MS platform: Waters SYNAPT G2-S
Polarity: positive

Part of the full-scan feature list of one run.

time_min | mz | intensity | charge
12.66 | 718.509 | 4.3e2 | -
12.66 | 870.738 | 4.2e2 | -
12.66 | 313.186 | 4.2e2 | -
12.66 | 917.697 | 4.1e2 | -
12.66 | 908.708 | 4.0e2 | -
12.68 | 814.592 | 5.9e2 | -
12.68 | 570.457 | 4.6e2 | -
12.68 | 664.504 | 3.8e2 | -
12.68 | 726.542 | 3.8e2 | -
12.70 | 689.480 | 9.6e2 | 1
12.70 | 780.591 | 8.5e2 | 2
12.70 | 876.716 | 5.3e2 | -
12.70 | 801.639 | 5.3e2 | -
12.70 | 701.530 | 4.4e2 | -
12.70 | 550.415 | 3.9e2 | -
12.71 | 834.239 | 5.3e2 | -
12.71 | 240.232 | 5.2e2 | -
12.71 | 512.380 | 5.1e2 | -
12.71 | 291.141 | 4.2e2 | -
12.71 | 814.639 | 4.0e2 | -
12.71 | 816.587 | 3.8e2 | 1
12.73 | 775.615 | 4.4e2 | -
12.73 | 892.672 | 4.1e2 | -
12.73 | 605.489 | 3.9e2 | -
12.73 | 739.576 | 3.8e2 | -
12.75 | 689.471 | 6.7e2 | -
12.75 | 720.523 | 5.8e2 | 1
12.75 | 826.633 | 5.5e2 | -
12.75 | 703.545 | 4.7e2 | -
12.75 | 159.059 | 3.8e2 | -
12.77 | 832.239 | 7.6e2 | 1
12.77 | 682.508 | 7.0e2 | -
12.77 | 601.440 | 6.5e2 | -
12.77 | 820.650 | 4.8e2 | -
12.77 | 1096.847 | 4.1e2 | 1
12.78 | 780.596 | 8.6e2 | -
12.78 | 733.508 | 4.8e2 | -
12.78 | 512.415 | 4.2e2 | -
12.78 | 744.549 | 4.2e2 | -
12.78 | 668.615 | 4.0e2 | -
12.80 | 509.330 | 6.3e2 | -
12.80 | 577.340 | 6.0e2 | -
12.80 | 666.607 | 5.7e2 | -
12.80 | 1084.807 | 5.0e2 | -
12.80 | 761.568 | 4.9e2 | -
12.80 | 698.593 | 3.8e2 | -
12.82 | 614.484 | 4.0e2 | -
12.83 | 748.559 | 4.7e2 | -
12.83 | 363.310 | 4.4e2 | -
12.83 | 863.647 | 4.3e2 | -
12.85 | 621.361 | 5.5e2 | -
12.85 | 801.633 | 4.7e2 | -
12.85 | 817.593 | 4.6e2 | -
12.87 | 1014.765 | 5.7e2 | -
12.87 | 865.673 | 5.5e2 | -
12.87 | 705.546 | 4.6e2 | -
12.87 | 663.455 | 4.3e2 | -
12.87 | 720.517 | 4.2e2 | -
12.87 | 789.598 | 4.0e2 | 1
12.89 | 705.505 | 6.9e2 | -
12.89 | 891.666 | 6.4e2 | -
12.89 | 1041.788 | 5.2e2 | 1
12.89 | 715.486 | 4.6e2 | -
12.89 | 762.570 | 4.2e2 | -
12.89 | 827.624 | 4.1e2 | -
12.89 | 731.519 | 3.8e2 | -
12.89 | 745.594 | 3.8e2 | -
12.90 | 813.636 | 4.8e2 | -
12.90 | 787.585 | 4.8e2 | -
12.90 | 1041.779 | 4.6e2 | 1
12.90 | 770.565 | 4.1e2 | -
12.90 | 806.723 | 4.0e2 | -
12.93 | 357.212 | 8.0e2 | -
12.93 | 649.478 | 6.8e2 | 1
12.93 | 593.417 | 6.2e2 | -
12.93 | 776.540 | 5.9e2 | 1
12.93 | 839.655 | 5.5e2 | -
12.93 | 780.703 | 5.3e2 | -
12.93 | 351.098 | 5.3e2 | -
12.93 | 430.244 | 5.1e2 | -
12.93 | 792.707 | 4.6e2 | -
12.93 | 522.382 | 4.4e2 | -
12.93 | 273.167 | 4.2e2 | -
12.93 | 785.662 | 4.2e2 | -
12.93 | 691.496 | 4.2e2 | -
12.93 | 816.588 | 4.2e2 | -
12.93 | 815.598 | 4.1e2 | -
12.93 | 705.535 | 3.9e2 | 1
12.95 | 539.362 | 4.3e2 | -
12.95 | 827.656 | 4.1e2 | -
12.95 | 689.526 | 3.8e2 | -
12.97 | 1040.778 | 1.1e3 | -
12.97 | 970.739 | 8.8e2 | 1
12.97 | 761.569 | 6.5e2 | -
12.97 | 508.581 | 4.5e2 | -
12.97 | 458.275 | 4.2e2 | -
12.98 | 926.710 | 7.2e2 | -
12.98 | 645.460 | 7.2e2 | -
12.98 | 489.287 | 6.2e2 | -
12.98 | 194.117 | 3.8e2 | -
